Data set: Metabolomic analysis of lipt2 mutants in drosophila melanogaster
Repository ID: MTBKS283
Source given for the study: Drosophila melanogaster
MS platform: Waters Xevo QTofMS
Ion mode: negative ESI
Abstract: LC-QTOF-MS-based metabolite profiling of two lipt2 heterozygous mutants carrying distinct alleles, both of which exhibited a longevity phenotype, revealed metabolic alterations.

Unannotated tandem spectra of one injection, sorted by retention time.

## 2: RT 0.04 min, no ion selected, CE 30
very strong (over 60%): 59.017
strong (25 to 60%): 156.979	217.002
medium (5 to 25%): 102.960	112.992	118.923	127.003	141.023	159.007	180.866

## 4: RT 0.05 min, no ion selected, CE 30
very strong (over 60%): 59.013	156.988	217.001
strong (25 to 60%): 102.956	112.981	127.003	141.014	172.822	173.022	174.978

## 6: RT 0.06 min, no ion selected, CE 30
very strong (over 60%): 59.016	156.987	217.003
strong (25 to 60%): 126.999	174.993	202.988
medium (5 to 25%): 60.021	92.931	102.938	112.987

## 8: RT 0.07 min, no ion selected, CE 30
very strong (over 60%): 59.014	156.983	217.008
strong (25 to 60%): 102.945	112.997	202.980
medium (5 to 25%): 88.005	92.925	102.922	109.036

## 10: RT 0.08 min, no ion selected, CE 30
very strong (over 60%): 59.011
strong (25 to 60%): 156.985	173.011	174.992	216.987
medium (5 to 25%): 112.971	172.834	182.977	203.002	705.833

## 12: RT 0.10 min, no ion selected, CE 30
very strong (over 60%): 112.984	217.002
strong (25 to 60%): 59.022	102.960	104.948	113.645	119.040	141.020	159.003	170.841

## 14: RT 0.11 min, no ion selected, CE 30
very strong (over 60%): 59.014
strong (25 to 60%): 217.000
medium (5 to 25%): 102.958	112.974	116.971	129.841	142.972	156.967	156.999	170.848

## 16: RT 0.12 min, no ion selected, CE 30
very strong (over 60%): 59.015
strong (25 to 60%): 156.976	217.006
medium (5 to 25%): 60.521	102.960	118.921	158.995	174.987	202.989	240.952

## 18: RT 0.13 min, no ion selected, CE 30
very strong (over 60%): 59.016	216.994
strong (25 to 60%): 104.964	105.020	112.986	118.916	126.999	156.987	173.017	174.978

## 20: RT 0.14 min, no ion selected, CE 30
very strong (over 60%): 59.014
strong (25 to 60%): 102.957	112.992	118.917	141.022	174.993
medium (5 to 25%): 78.960	127.003	134.892	217.009

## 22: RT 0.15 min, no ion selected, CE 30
very strong (over 60%): 59.016	118.933	156.982	217.006
strong (25 to 60%): 173.018	202.984
medium (5 to 25%): 92.918	102.954	112.970	126.999

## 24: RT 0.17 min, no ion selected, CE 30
very strong (over 60%): 59.016	118.922	156.985	217.004
strong (25 to 60%): 102.954	112.984	116.981	134.873	146.961	158.995

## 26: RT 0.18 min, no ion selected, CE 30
very strong (over 60%): 59.014
strong (25 to 60%): 156.977	202.995
medium (5 to 25%): 102.960	112.987	132.980	141.013	173.018	174.987	182.959

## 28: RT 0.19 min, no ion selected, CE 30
very strong (over 60%): 59.014
strong (25 to 60%): 217.006
medium (5 to 25%): 102.912	112.994	126.992	141.020	142.923	156.987	170.831	173.007

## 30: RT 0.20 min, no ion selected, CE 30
very strong (over 60%): 59.016
strong (25 to 60%): 112.988	118.918	156.975	174.986	202.986
medium (5 to 25%): 141.016	160.978	188.981	216.995

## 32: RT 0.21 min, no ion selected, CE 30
very strong (over 60%): 59.014	173.027	217.006
strong (25 to 60%): 141.015	156.979	174.995	202.991
medium (5 to 25%): 112.997	172.830	174.832

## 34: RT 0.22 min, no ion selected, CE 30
very strong (over 60%): 59.013
strong (25 to 60%): 156.981	173.019
medium (5 to 25%): 69.003	94.915	143.735	150.331	183.873	202.984	218.002

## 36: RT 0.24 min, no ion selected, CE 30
very strong (over 60%): 59.017
strong (25 to 60%): 92.934	118.916	156.982	173.023	178.943	202.976	217.008
medium (5 to 25%): 127.021	132.867

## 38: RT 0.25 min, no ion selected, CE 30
very strong (over 60%): 59.013
strong (25 to 60%): 118.920	158.994	173.013	202.976	217.015
medium (5 to 25%): 86.065	96.961	102.049	102.960

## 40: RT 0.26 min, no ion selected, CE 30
very strong (over 60%): 59.015	217.009
strong (25 to 60%): 112.986	175.000	202.971
medium (5 to 25%): 72.480	118.934	141.023	172.850	173.013

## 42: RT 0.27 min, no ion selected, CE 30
very strong (over 60%): 59.016
strong (25 to 60%): 112.984	217.005
medium (5 to 25%): 102.963	111.908	156.989	159.003	170.836	175.041	207.155

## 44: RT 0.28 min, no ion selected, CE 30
very strong (over 60%): 59.016
strong (25 to 60%): 217.024
medium (5 to 25%): 62.881	79.595	98.969	112.981	118.925	172.826	173.011	203.000

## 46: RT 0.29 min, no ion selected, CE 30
very strong (over 60%): 59.017
strong (25 to 60%): 173.018	217.003
medium (5 to 25%): 116.981	154.207	156.990	170.829	172.817	174.995	895.493

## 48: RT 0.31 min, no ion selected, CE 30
very strong (over 60%): 59.012
strong (25 to 60%): 102.922	141.007	156.986	168.824	202.996	217.025
medium (5 to 25%): 82.935	118.916	142.999

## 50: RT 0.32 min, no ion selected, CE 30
very strong (over 60%): 201.025
strong (25 to 60%): 59.013	143.023	187.008	217.004
medium (5 to 25%): 141.011	157.038	159.016	202.030	203.007

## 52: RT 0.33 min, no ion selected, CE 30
very strong (over 60%): 201.025
strong (25 to 60%): 59.015	141.018
medium (5 to 25%): 143.023	156.992	157.032	187.012	202.030	203.029	283.030

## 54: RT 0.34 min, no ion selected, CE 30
very strong (over 60%): 141.017	201.025
strong (25 to 60%): 59.015	156.991
medium (5 to 25%): 127.001	187.011	202.030	203.027	283.031	299.003

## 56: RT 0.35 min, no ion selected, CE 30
very strong (over 60%): 141.017	201.025
strong (25 to 60%): 59.015	156.993
medium (5 to 25%): 127.004	154.063	202.026	203.026	283.027	299.004

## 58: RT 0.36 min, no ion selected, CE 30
very strong (over 60%): 141.018	154.062	201.025
strong (25 to 60%): 59.015	156.991	236.056
medium (5 to 25%): 176.041	202.029	203.024	283.032

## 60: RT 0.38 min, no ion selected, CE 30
very strong (over 60%): 141.018	154.063
strong (25 to 60%): 59.015	156.992	201.026	236.057
medium (5 to 25%): 93.049	137.038	176.043	192.018
